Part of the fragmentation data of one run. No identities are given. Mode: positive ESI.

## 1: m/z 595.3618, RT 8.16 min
{"mz": [69.9460, 107.0876, 124.0770, 126.0959, 147.1184, 167.0940, 168.1088, 169.1072, 172.0857, 180.1050, 180.1525, 181.1089, 191.0233, 199.1536, 205.0865, 286.1803, 301.1576, 303.1739, 305.1888, 306.1963, 308.2229, 345.1868, 346.1906, 369.1865, 385.1707, 391.2085, 413.2830, 467.2512, 470.2736, 470.3242, 471.2789, 559.6904, 579.3094, 593.3510, 593.4089, 595.3699],
 "rel": [4, 4, 6, 9, 7, 5, 6, 4, 5, 100, 4, 15, 4, 6, 4, 4, 6, 8, 7, 4, 4, 19, 9, 4, 5, 5, 4, 4, 31, 5, 7, 4, 4, 4, 5, 24]}

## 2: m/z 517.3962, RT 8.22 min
{"mz": [121.1049, 133.1077, 146.0690, 147.1143, 161.1314, 168.1037, 169.1051, 180.1038, 183.1053, 187.1509, 191.1413, 206.1324, 225.9926, 226.1301, 237.1322, 243.1372, 246.1465, 291.0937, 294.1853, 299.0940, 315.1997, 326.8684, 340.2567, 353.2613, 413.2909, 429.3288, 466.2654, 468.3494, 487.3853, 488.3911, 489.3792, 499.3583, 500.3547, 515.3420, 515.3806, 517.3968],
 "rel": [4, 4, 4, 4, 3, 5, 4, 5, 5, 3, 3, 3, 3, 3, 3, 3, 4, 4, 3, 4, 4, 3, 4, 4, 4, 3, 3, 4, 9, 4, 3, 6, 4, 10, 18, 100]}

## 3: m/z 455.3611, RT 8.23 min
{"mz": [107.0890, 109.1032, 119.0903, 121.1030, 125.0587, 131.0869, 133.1038, 135.1210, 141.0583, 145.1040, 147.0435, 149.1373, 155.0767, 159.1202, 161.1335, 163.1512, 164.0808, 165.0941, 168.1108, 171.1204, 173.1359, 189.1700, 191.1854, 201.1672, 203.1874, 205.1720, 219.1787, 227.1794, 241.1622, 243.2124, 257.2387, 301.2199, 413.2741, 414.2805, 415.2862, 455.3631],
 "rel": [23, 19, 42, 36, 20, 20, 25, 21, 21, 23, 20, 30, 33, 31, 19, 19, 24, 21, 20, 22, 28, 23, 34, 24, 20, 20, 42, 23, 30, 24, 23, 20, 100, 36, 18, 21]}

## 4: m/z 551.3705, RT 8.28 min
{"mz": [106.0670, 120.0842, 121.0893, 122.0950, 124.0776, 126.0943, 134.0997, 135.1072, 136.1147, 137.1167, 138.0932, 180.1054, 181.1092, 182.1122, 257.1134, 257.1671, 258.1927, 259.1295, 259.1856, 260.1296, 260.1866, 261.1931, 275.1710, 299.1791, 300.1887, 301.1910, 303.1776, 305.1928, 306.1982, 363.1772, 374.2257, 426.2839, 427.2866, 428.2837, 489.3267, 548.3382],
 "rel": [2, 2, 3, 4, 6, 2, 3, 2, 58, 6, 2, 100, 15, 2, 3, 2, 2, 13, 41, 3, 10, 2, 2, 4, 2, 9, 6, 2, 3, 4, 2, 12, 4, 2, 2, 2]}

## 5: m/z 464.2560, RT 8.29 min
{"mz": [126.9754, 131.0879, 135.0831, 135.1222, 146.0301, 147.0773, 147.1193, 149.1011, 149.1388, 151.0790, 152.0810, 161.1369, 165.0942, 166.0951, 168.1010, 175.1132, 177.0934, 177.1656, 180.1012, 189.1329, 191.1130, 193.1278, 195.1358, 196.1227, 197.1346, 207.1085, 214.1685, 229.1020, 243.2162, 253.2022, 264.1064, 307.1958, 311.2120, 339.1868, 351.1889, 464.2523],
 "rel": [14, 15, 27, 18, 35, 16, 17, 74, 34, 100, 19, 20, 37, 20, 18, 33, 38, 17, 16, 23, 40, 21, 14, 14, 19, 15, 22, 14, 15, 17, 15, 19, 19, 18, 16, 18]}

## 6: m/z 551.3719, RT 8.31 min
{"mz": [107.0905, 120.0833, 122.0988, 124.0778, 131.0869, 134.0981, 135.1081, 136.1151, 137.1178, 138.0910, 166.0947, 180.1055, 181.1087, 203.1297, 232.1055, 245.1071, 257.1122, 259.0784, 259.1280, 259.1854, 260.1273, 260.1882, 261.1958, 300.1862, 301.1974, 303.1765, 305.1936, 306.1956, 396.2394, 412.2081, 426.2849, 427.2879, 530.3082, 549.2585, 549.3547, 549.3842],
 "rel": [1, 2, 2, 6, 2, 4, 2, 63, 7, 3, 2, 100, 16, 2, 1, 1, 2, 1, 3, 52, 3, 10, 2, 2, 14, 3, 6, 4, 1, 1, 14, 5, 1, 1, 2, 4]}

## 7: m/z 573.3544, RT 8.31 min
{"mz": [146.0593, 147.0652, 148.0763, 150.0963, 155.0735, 159.1242, 162.1157, 163.1538, 168.1040, 169.1085, 173.0832, 190.0244, 202.0881, 203.0882, 256.2736, 269.1661, 270.1678, 281.1693, 283.1844, 293.1895, 313.1660, 315.1743, 316.1778, 323.1840, 325.1588, 327.1745, 328.1742, 383.2078, 448.2607, 450.1880, 475.2492, 553.3643, 563.2764, 571.3015, 571.3543, 573.3516],
 "rel": [21, 7, 28, 9, 12, 6, 12, 7, 23, 8, 7, 6, 100, 8, 7, 7, 8, 13, 7, 12, 10, 66, 20, 7, 9, 31, 17, 7, 7, 8, 6, 8, 18, 9, 6, 34]}

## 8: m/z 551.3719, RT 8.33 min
{"mz": [121.0894, 124.0806, 126.0950, 134.0996, 136.1146, 137.1172, 150.0940, 165.1004, 180.1054, 181.1086, 184.0630, 211.1600, 237.0495, 241.1736, 245.1122, 257.1098, 258.1204, 259.1279, 259.1855, 260.1356, 260.1879, 267.1580, 272.1605, 300.1895, 301.1966, 303.1778, 305.1890, 315.1707, 355.2708, 363.1814, 426.2809, 427.2883, 447.2241, 470.3160, 549.3141, 549.3809],
 "rel": [4, 9, 6, 10, 44, 5, 3, 3, 100, 20, 4, 3, 4, 2, 3, 6, 4, 11, 37, 4, 7, 3, 3, 6, 13, 3, 5, 4, 3, 5, 14, 3, 3, 3, 3, 6]}

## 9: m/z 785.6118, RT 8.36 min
{"mz": [135.1200, 147.1200, 149.1352, 161.1358, 163.1519, 167.1102, 175.1518, 181.1264, 189.1674, 195.1421, 201.1676, 203.1840, 207.1420, 215.1840, 221.1579, 229.1998, 235.1744, 243.2153, 247.1742, 261.1902, 275.2060, 309.2648, 321.2644, 339.2764, 340.2788, 355.2708, 357.2898, 357.9064, 358.2912, 359.2933, 373.2819, 375.2978, 376.3014, 391.2938],
 "rel": [2, 1, 1, 2, 1, 1, 2, 2, 2, 4, 1, 2, 1, 4, 3, 2, 1, 3, 2, 2, 2, 1, 3, 11, 3, 2, 100, 1, 36, 4, 3, 5, 1, 1]}

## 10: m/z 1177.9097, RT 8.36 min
{"mz": [195.1419, 215.1836, 229.1995, 243.2153, 321.2652, 339.2760, 340.2793, 357.2896, 357.9065, 358.2911, 359.2931, 375.2986, 376.3015, 393.3088, 767.5987, 768.6025, 785.6115, 786.6146, 787.6168],
 "rel": [1, 1, 1, 1, 1, 7, 2, 100, 1, 36, 4, 23, 7, 3, 3, 1, 20, 8, 2]}

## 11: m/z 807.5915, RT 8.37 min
{"mz": [357.2872, 358.2889, 413.2743, 414.2756, 415.2920, 416.2948, 417.2973, 433.3020, 434.3064, 608.4330, 608.9339],
 "rel": [6, 2, 10, 3, 100, 26, 4, 12, 4, 1, 1]}

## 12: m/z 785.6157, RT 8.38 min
{"mz": [135.1197, 147.1194, 149.1356, 161.1357, 163.1516, 167.1099, 175.1519, 181.1259, 189.1678, 195.1420, 201.1675, 203.1839, 207.1424, 215.1840, 216.1872, 221.1588, 229.1999, 235.1745, 243.2159, 247.1754, 249.1896, 261.1909, 263.2058, 275.2064, 321.2651, 322.2679, 339.2762, 340.2791, 355.2702, 357.2910, 357.9072, 358.2913, 359.2934, 373.2821, 375.2982, 376.3010],
 "rel": [3, 2, 2, 2, 2, 2, 3, 2, 3, 5, 2, 2, 2, 6, 1, 4, 3, 2, 4, 4, 1, 3, 2, 3, 5, 1, 16, 4, 1, 100, 2, 53, 6, 2, 6, 2]}

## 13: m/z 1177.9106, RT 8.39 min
{"mz": [189.1670, 195.1424, 215.1835, 243.2158, 321.2655, 339.2766, 340.2792, 357.2900, 357.9069, 358.2913, 359.2935, 375.2984, 376.3015, 393.3093, 767.5995, 768.6018, 785.6125, 786.6156, 787.6169],
 "rel": [1, 2, 1, 1, 1, 9, 2, 100, 2, 41, 4, 26, 8, 3, 3, 1, 19, 8, 2]}

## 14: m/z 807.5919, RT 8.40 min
{"mz": [357.2864, 358.2905, 413.2756, 414.2768, 415.2925, 416.2950, 417.2987, 433.3025, 434.3051, 449.2682, 805.5482],
 "rel": [6, 2, 14, 5, 100, 28, 4, 13, 4, 1, 1]}

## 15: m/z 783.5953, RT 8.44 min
{"mz": [135.1193, 147.1193, 149.1347, 161.1352, 175.1523, 181.1262, 189.1670, 195.1417, 201.1680, 203.1846, 207.1427, 213.1685, 215.1832, 221.1581, 229.1641, 229.1988, 235.1754, 243.2153, 247.1745, 261.1898, 275.2064, 319.2496, 321.2636, 337.2600, 338.2633, 339.2750, 340.2779, 355.2717, 356.2743, 357.2874, 358.2908, 359.2930, 371.2662, 373.2823, 374.2862, 375.2943],
 "rel": [2, 1, 2, 2, 2, 2, 2, 3, 1, 1, 2, 2, 4, 3, 1, 2, 2, 3, 3, 3, 2, 3, 4, 20, 5, 10, 2, 61, 17, 100, 23, 3, 2, 35, 8, 4]}

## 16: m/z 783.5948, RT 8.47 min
{"mz": [135.1201, 149.1350, 161.1355, 175.1529, 181.1257, 189.1682, 195.1426, 207.1424, 209.1585, 215.1837, 221.1586, 229.2004, 235.1739, 243.2155, 247.1746, 261.1907, 275.2068, 309.2645, 321.2647, 325.2587, 337.2598, 338.2635, 339.2751, 340.2778, 355.2710, 356.2750, 357.2874, 358.2899, 359.2953, 371.2659, 372.2682, 373.2820, 374.2863, 375.2976, 389.2768, 391.2935],
 "rel": [2, 2, 2, 2, 2, 2, 3, 1, 1, 4, 2, 2, 2, 3, 3, 2, 2, 1, 2, 2, 9, 3, 11, 3, 26, 6, 100, 24, 3, 5, 2, 16, 5, 4, 2, 2]}

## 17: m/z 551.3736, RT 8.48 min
{"mz": [121.0912, 124.0786, 126.0939, 134.0995, 136.1154, 137.1184, 180.1062, 181.1087, 182.1114, 259.1871, 260.1889, 261.1992, 301.1962, 305.1930, 306.1967, 426.2851, 427.2890],
 "rel": [1, 2, 2, 1, 26, 3, 100, 12, 1, 14, 3, 2, 2, 3, 1, 5, 1]}

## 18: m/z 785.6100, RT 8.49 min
{"mz": [135.1213, 147.1196, 161.1350, 163.1524, 167.1093, 175.1516, 181.1266, 189.1660, 195.1415, 201.1677, 215.1840, 221.1589, 222.1598, 229.1997, 235.1731, 243.2147, 247.1754, 261.1904, 263.2044, 275.2048, 309.2639, 321.2630, 322.2660, 337.2616, 339.2766, 340.2767, 355.2704, 356.2751, 357.2877, 358.2908, 359.2936, 360.2972, 373.2823, 374.2838, 375.2961, 391.2900],
 "rel": [2, 2, 1, 2, 2, 2, 2, 3, 3, 2, 3, 2, 1, 3, 2, 3, 4, 2, 2, 2, 1, 3, 2, 3, 11, 2, 9, 4, 100, 31, 5, 1, 8, 2, 5, 1]}

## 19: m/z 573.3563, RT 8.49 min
{"mz": [136.1165, 146.0603, 147.0669, 148.0767, 149.0816, 155.0742, 168.1059, 173.0872, 180.1032, 190.0856, 200.0735, 202.0878, 203.0921, 203.1347, 265.1690, 270.1697, 281.1693, 282.1728, 283.1881, 315.1748, 316.1783, 317.1825, 323.1840, 327.1757, 328.1803, 376.2441, 392.1880, 448.2689, 448.3121, 449.2730, 450.1945, 451.1944, 455.3344, 570.2816, 571.3631, 573.3552],
 "rel": [4, 13, 3, 23, 4, 6, 4, 3, 2, 4, 2, 100, 15, 3, 2, 2, 10, 4, 4, 76, 14, 3, 4, 44, 10, 3, 2, 3, 3, 2, 7, 2, 3, 3, 2, 18]}

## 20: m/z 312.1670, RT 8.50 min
{"mz": [103.0570, 104.0616, 112.0782, 115.0548, 131.0532, 133.1012, 138.0956, 139.0541, 141.0730, 142.0772, 147.0858, 155.0504, 157.1024, 159.0490, 161.0612, 164.1067, 168.0602, 169.0682, 170.0716, 179.1106, 184.1738, 185.0643, 187.0726, 197.0646, 198.0657, 198.0884, 199.0796, 200.0843, 208.2120, 225.0464, 227.0749, 228.0794, 229.0860, 256.0820, 281.0588, 283.1423],
 "rel": [10, 4, 8, 9, 18, 5, 9, 5, 76, 17, 5, 6, 5, 4, 9, 6, 6, 100, 11, 3, 3, 7, 5, 32, 7, 4, 19, 8, 7, 7, 42, 13, 5, 5, 4, 4]}

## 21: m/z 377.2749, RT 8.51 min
{"mz": [93.0723, 95.0889, 105.0732, 107.0868, 109.1050, 119.0880, 121.1045, 133.1037, 135.1202, 145.1048, 147.1201, 149.1347, 159.1196, 161.1351, 163.1498, 165.1288, 173.1367, 175.1520, 177.1669, 181.1274, 195.1410, 201.1678, 202.1702, 203.1814, 215.1840, 217.1954, 229.1975, 235.1793, 243.2151, 247.1741, 261.1906, 321.1675, 321.2602, 339.2759, 357.2867, 377.2726],
 "rel": [18, 23, 29, 35, 18, 33, 41, 43, 39, 20, 71, 42, 33, 50, 27, 17, 31, 31, 19, 17, 31, 32, 20, 16, 41, 18, 30, 16, 36, 34, 22, 17, 16, 16, 100, 47]}

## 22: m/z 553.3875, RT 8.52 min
{"mz": [120.0849, 121.0931, 126.0931, 134.0993, 136.1155, 137.1183, 180.1059, 181.1095, 182.1107, 259.1303, 259.1856, 260.1892, 261.2026, 301.1973, 305.1934, 426.2885],
 "rel": [1, 1, 4, 2, 31, 3, 100, 14, 1, 1, 10, 2, 5, 2, 5, 4]}

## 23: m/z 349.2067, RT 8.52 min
{"mz": [52.9547, 123.0480, 124.0497, 127.0630, 133.0691, 133.1044, 145.1068, 147.0486, 149.0610, 150.0600, 155.0709, 161.0711, 161.1365, 163.0789, 164.0515, 164.0693, 164.9897, 172.1041, 179.1478, 193.0521, 209.1114, 211.1557, 215.0835, 221.1809, 233.0243, 248.1763, 256.1404, 261.1433, 263.1580, 275.1695, 279.2421, 293.1904, 306.2285, 313.9184, 320.0266, 349.2026],
 "rel": [9, 100, 15, 10, 12, 18, 9, 9, 47, 13, 10, 12, 11, 44, 9, 9, 10, 10, 10, 12, 11, 9, 11, 9, 11, 9, 9, 10, 10, 16, 10, 11, 16, 9, 9, 40]}

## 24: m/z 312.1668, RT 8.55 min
{"mz": [65.0463, 91.0555, 103.0587, 105.0740, 113.0863, 115.0571, 117.0707, 126.0503, 131.0536, 133.1047, 138.0936, 141.0738, 142.0755, 143.0744, 154.0697, 159.0504, 160.0496, 161.0612, 162.0653, 169.0688, 170.0744, 186.0630, 187.0855, 189.0290, 189.0974, 197.0619, 199.0793, 200.0902, 202.1316, 207.0291, 208.2083, 225.0490, 225.0830, 227.0751, 228.0784, 284.1771],
 "rel": [4, 5, 9, 4, 7, 7, 6, 4, 22, 4, 8, 76, 18, 4, 4, 7, 6, 10, 5, 100, 16, 4, 5, 4, 5, 30, 21, 4, 4, 4, 5, 12, 5, 35, 10, 4]}

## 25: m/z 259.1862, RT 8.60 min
{"mz": [78.9052, 91.0565, 105.0731, 110.0994, 122.0990, 134.0999, 138.0937, 142.0373, 150.1403, 160.1239, 167.0464, 170.0949, 181.1220, 184.0227, 185.1177, 186.0783, 186.1238, 188.1111, 188.1452, 189.1230, 198.1038, 200.0990, 200.1212, 202.1211, 207.0812, 213.1110, 214.1661, 215.1216, 216.1285, 225.1361, 227.1339, 229.1417, 230.1450, 231.1511, 243.1567, 259.1856],
 "rel": [14, 20, 20, 17, 26, 60, 21, 14, 15, 14, 14, 20, 13, 12, 18, 12, 15, 36, 18, 19, 16, 22, 15, 13, 13, 21, 17, 100, 25, 13, 17, 27, 44, 26, 25, 43]}

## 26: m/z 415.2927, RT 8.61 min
{"mz": [116.0982, 119.0869, 120.0901, 121.1088, 131.0862, 133.0669, 133.1042, 143.0872, 145.1096, 147.1197, 149.0973, 151.0791, 157.1045, 159.1150, 161.1337, 163.1465, 175.1119, 175.1480, 185.1344, 186.1445, 189.0915, 189.1642, 201.1633, 202.1736, 213.1698, 215.1845, 223.1468, 235.1729, 262.1882, 352.1811, 354.1871, 357.2905, 397.3195, 398.3154, 413.2753, 415.2908],
 "rel": [17, 21, 28, 22, 16, 50, 22, 17, 24, 18, 39, 17, 18, 16, 35, 16, 17, 16, 18, 15, 20, 17, 17, 16, 18, 19, 18, 17, 15, 18, 20, 18, 23, 15, 100, 91]}

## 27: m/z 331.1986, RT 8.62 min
{"mz": [149.0622, 155.0869, 161.0625, 163.0769, 165.0938, 169.1044, 173.0639, 175.0787, 183.0838, 185.1008, 187.0794, 191.1105, 192.1174, 197.0999, 198.1037, 200.0873, 201.0925, 203.1106, 205.1262, 211.1174, 215.1117, 216.1155, 217.1262, 225.1317, 229.1258, 242.1346, 243.1428, 244.1463, 245.1571, 267.1795, 268.1819, 271.1420, 271.1713, 285.1911, 286.1941, 313.1851],
 "rel": [12, 5, 5, 6, 8, 7, 23, 6, 9, 6, 13, 35, 5, 28, 5, 11, 7, 12, 8, 8, 100, 15, 13, 31, 15, 7, 27, 6, 10, 46, 8, 6, 7, 61, 7, 8]}

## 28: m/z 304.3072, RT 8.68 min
{"mz": [48.0449, 91.0576, 92.0633, 107.0914, 108.0773, 119.0857, 121.0669, 122.1068, 147.1240, 155.0215, 168.0834, 168.8135, 173.1332, 180.1072, 186.1420, 189.1380, 201.0945, 202.1171, 207.0442, 212.2427, 212.7760, 213.2451, 214.2547, 216.1119, 221.1071, 232.1574, 237.1117, 238.1316, 245.0958, 245.1923, 246.1328, 253.1380, 254.2828, 254.8632, 276.1340, 304.3069],
 "rel": [4, 23, 4, 4, 4, 4, 4, 4, 4, 4, 4, 4, 4, 10, 4, 6, 4, 4, 4, 100, 4, 15, 4, 7, 4, 4, 4, 4, 4, 5, 7, 7, 4, 4, 4, 59]}

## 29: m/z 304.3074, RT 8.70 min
{"mz": [69.9411, 91.0567, 93.0748, 107.0487, 109.1048, 113.0600, 144.0941, 147.1187, 156.0949, 161.0814, 161.1470, 162.0921, 166.9978, 176.1516, 177.1674, 179.1081, 180.1066, 209.1031, 210.0671, 212.2421, 213.0920, 213.2436, 216.1164, 224.1622, 230.1177, 239.1021, 241.9753, 242.1238, 243.0929, 246.0990, 253.1477, 254.2940, 259.1046, 267.1070, 276.1916, 304.3068],
 "rel": [8, 20, 9, 7, 14, 7, 7, 7, 7, 7, 7, 7, 7, 7, 8, 7, 9, 7, 8, 100, 8, 20, 8, 7, 7, 7, 7, 7, 7, 8, 7, 9, 9, 7, 8, 86]}

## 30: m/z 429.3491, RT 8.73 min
{"mz": [109.0680, 123.1260, 133.1042, 135.0797, 135.1180, 137.0645, 137.1302, 139.1176, 145.1059, 149.0977, 149.1353, 150.1016, 151.0781, 152.0833, 159.1234, 161.1353, 165.0966, 173.0942, 175.1507, 177.0951, 177.1323, 178.1014, 189.1656, 191.0759, 191.1088, 192.1290, 205.1294, 229.1563, 239.1254, 255.2095, 257.2096, 267.1819, 283.2027, 294.2776, 393.2826, 413.3147],
 "rel": [8, 16, 12, 8, 10, 11, 10, 8, 11, 18, 20, 12, 100, 11, 17, 16, 12, 11, 9, 10, 8, 8, 10, 8, 24, 9, 11, 10, 8, 9, 8, 10, 10, 9, 10, 10]}

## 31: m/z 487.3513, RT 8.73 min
{"mz": [91.0603, 109.1040, 113.1002, 116.0277, 119.0967, 124.1228, 133.1069, 137.1370, 149.1000, 149.1398, 161.1359, 163.1147, 164.1587, 173.1373, 187.1162, 191.1105, 193.0539, 197.1316, 213.1643, 222.1550, 243.1194, 269.1936, 301.2301, 337.2804, 349.1666, 349.2223, 360.1646, 362.2273, 368.3209, 392.2307, 413.2517, 468.3140, 469.3508, 484.3226, 485.3344, 487.3503],
 "rel": [6, 7, 6, 7, 6, 8, 7, 7, 11, 8, 8, 10, 6, 7, 6, 9, 6, 6, 8, 7, 7, 8, 6, 11, 8, 6, 6, 6, 6, 6, 6, 6, 7, 30, 25, 100]}

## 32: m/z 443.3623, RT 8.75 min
{"mz": [95.0885, 107.0902, 109.1056, 121.1031, 123.1199, 133.1058, 145.1025, 147.0860, 147.1200, 149.1010, 149.1350, 150.1034, 151.0805, 159.1186, 163.1522, 165.0953, 166.1002, 175.1522, 177.1254, 177.1673, 179.1083, 183.0914, 187.1472, 191.1096, 203.1077, 203.1117, 203.1846, 205.1286, 206.1343, 211.1539, 217.1618, 239.1886, 253.1985, 257.1937, 305.1867, 441.3322],
 "rel": [29, 13, 20, 13, 14, 11, 15, 11, 12, 73, 14, 12, 25, 21, 13, 100, 17, 13, 10, 11, 11, 11, 17, 12, 18, 10, 13, 11, 13, 11, 14, 12, 19, 10, 11, 10]}

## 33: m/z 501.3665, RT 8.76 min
{"mz": [109.1036, 111.0801, 119.0882, 120.0184, 123.0832, 141.1035, 143.0868, 145.1046, 151.0775, 165.0924, 175.0748, 176.1308, 177.0994, 181.1145, 186.1000, 189.1662, 195.1672, 221.1563, 242.1613, 245.1586, 250.1228, 261.1890, 270.2288, 271.1183, 273.2203, 285.2238, 293.1898, 337.2778, 338.2878, 403.4034, 439.3319, 441.3037, 483.3159, 485.3716, 499.3550, 501.3703],
 "rel": [7, 9, 6, 4, 4, 4, 5, 5, 6, 4, 4, 4, 4, 4, 5, 5, 5, 4, 4, 5, 4, 5, 4, 4, 6, 4, 5, 9, 5, 5, 5, 4, 5, 12, 22, 100]}

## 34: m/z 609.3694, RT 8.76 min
{"mz": [123.0512, 151.0798, 155.0791, 168.1060, 171.1151, 175.0789, 177.0976, 180.1069, 185.1358, 189.0955, 199.1163, 227.0774, 233.1191, 248.1321, 259.1690, 265.1650, 269.1613, 270.1619, 271.1755, 275.1063, 287.1687, 289.1610, 297.1510, 299.1425, 301.1615, 305.1835, 306.1895, 313.1344, 316.1648, 328.1582, 484.2813, 485.2830, 485.4933, 486.2836, 607.2702, 609.3695],
 "rel": [5, 5, 5, 6, 5, 5, 6, 13, 6, 10, 5, 7, 5, 6, 7, 6, 6, 8, 7, 5, 10, 5, 6, 6, 9, 6, 5, 5, 5, 8, 100, 38, 5, 9, 5, 25]}

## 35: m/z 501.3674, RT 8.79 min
{"mz": [104.1096, 120.0923, 121.1052, 131.0908, 133.1070, 136.1166, 145.1077, 163.1543, 173.1330, 174.0973, 181.1063, 185.1086, 187.1483, 191.1090, 191.1722, 197.1911, 201.1285, 208.1385, 267.0699, 273.2858, 279.1659, 316.2002, 326.2516, 338.2970, 346.1793, 350.0884, 377.2826, 396.1854, 427.3328, 448.5274, 461.2286, 466.3807, 485.3717, 499.3144, 499.3529, 501.3675],
 "rel": [10, 8, 8, 7, 17, 12, 7, 10, 11, 8, 8, 8, 9, 7, 9, 8, 7, 13, 8, 7, 7, 8, 7, 7, 7, 9, 7, 7, 12, 10, 7, 9, 15, 12, 12, 100]}

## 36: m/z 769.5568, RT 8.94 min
{"mz": [133.1048, 149.1002, 151.0780, 155.0738, 165.0950, 166.0933, 167.0949, 180.1078, 203.1155, 205.1264, 229.1240, 293.1915, 305.1979, 312.1647, 328.1602, 347.2344, 423.3347, 441.3530, 588.4246, 590.4362, 591.4368, 591.5146, 592.4324, 606.4359, 608.4460, 609.4529, 610.4533, 624.4366, 626.4609, 627.4568, 642.4330, 715.5220, 716.5247, 733.5416, 734.5374, 751.5466],
 "rel": [5, 6, 7, 10, 16, 5, 6, 5, 5, 7, 5, 4, 5, 5, 11, 5, 12, 7, 5, 100, 31, 5, 8, 8, 53, 31, 5, 6, 18, 10, 5, 15, 6, 13, 6, 7]}

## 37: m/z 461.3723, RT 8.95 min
{"mz": [120.0837, 133.1041, 135.0857, 145.1041, 147.1245, 149.1006, 150.1060, 151.0779, 159.1235, 160.0816, 161.1372, 165.0944, 166.0998, 167.1110, 173.1043, 177.1690, 179.0817, 179.1030, 187.1182, 187.1535, 189.1312, 191.1115, 193.1065, 203.1798, 205.1307, 215.1831, 229.2072, 254.8669, 269.2049, 345.0874, 355.2696, 357.2923, 369.2985, 389.2096, 396.3583, 459.3232],
 "rel": [5, 9, 7, 7, 6, 42, 6, 33, 10, 7, 7, 100, 8, 6, 8, 8, 9, 7, 7, 7, 8, 17, 6, 7, 16, 9, 9, 7, 5, 6, 6, 8, 5, 6, 7, 10]}

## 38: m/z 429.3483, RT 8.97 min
{"mz": [107.0881, 109.1034, 111.0430, 131.0902, 146.1154, 147.0853, 147.1181, 148.0615, 149.0973, 149.1342, 151.0800, 152.0818, 159.1206, 161.0987, 165.0949, 168.1042, 175.0757, 175.1177, 177.0938, 189.0867, 191.1125, 201.1264, 203.1155, 205.1263, 241.1449, 256.2208, 269.1976, 273.2294, 297.2262, 299.1048, 335.6772, 336.1862, 365.6942, 366.1983, 366.6983, 427.3036],
 "rel": [28, 18, 20, 19, 15, 14, 15, 18, 17, 18, 100, 25, 15, 18, 30, 15, 17, 16, 20, 15, 37, 14, 20, 21, 16, 24, 17, 20, 20, 18, 28, 14, 26, 18, 14, 15]}

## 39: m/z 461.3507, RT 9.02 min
{"mz": [91.0556, 95.0888, 105.0726, 107.0899, 109.1041, 129.0728, 133.0864, 133.1072, 135.1199, 137.1005, 141.0688, 142.0704, 143.0891, 149.0997, 149.1334, 150.1013, 151.0814, 151.1508, 165.0954, 166.0999, 175.1151, 177.1647, 187.1164, 187.1537, 189.1308, 189.1662, 191.1111, 203.1860, 205.1245, 221.1266, 233.1566, 243.1815, 279.2183, 299.2122, 395.3254, 461.3494],
 "rel": [5, 4, 3, 3, 3, 4, 3, 3, 3, 4, 59, 8, 4, 28, 3, 3, 11, 3, 48, 5, 3, 3, 3, 4, 7, 4, 4, 5, 10, 3, 4, 3, 3, 3, 3, 100]}

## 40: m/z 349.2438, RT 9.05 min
{"mz": [105.0714, 107.0894, 117.0751, 119.0906, 123.0754, 129.0683, 133.1063, 137.1017, 143.0749, 147.1141, 151.0776, 153.0409, 154.0829, 155.0244, 157.1203, 161.1357, 165.0388, 165.0950, 166.0951, 170.9098, 177.1029, 177.1718, 179.1164, 191.1806, 197.1131, 225.9727, 234.1436, 242.1131, 256.0902, 287.0900, 291.9163, 303.2747, 330.1195, 331.3088, 347.2220, 349.2424],
 "rel": [8, 8, 8, 12, 9, 8, 13, 11, 8, 9, 8, 9, 9, 9, 8, 12, 9, 100, 12, 8, 11, 10, 8, 12, 8, 9, 9, 9, 9, 8, 8, 8, 9, 9, 16, 39]}

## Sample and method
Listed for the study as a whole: Homo sapiens, Rattus norvegicus
Acquired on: maXis
Preparation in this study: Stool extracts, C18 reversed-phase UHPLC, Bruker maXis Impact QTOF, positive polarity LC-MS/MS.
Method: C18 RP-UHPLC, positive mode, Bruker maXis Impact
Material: stool
Dataset: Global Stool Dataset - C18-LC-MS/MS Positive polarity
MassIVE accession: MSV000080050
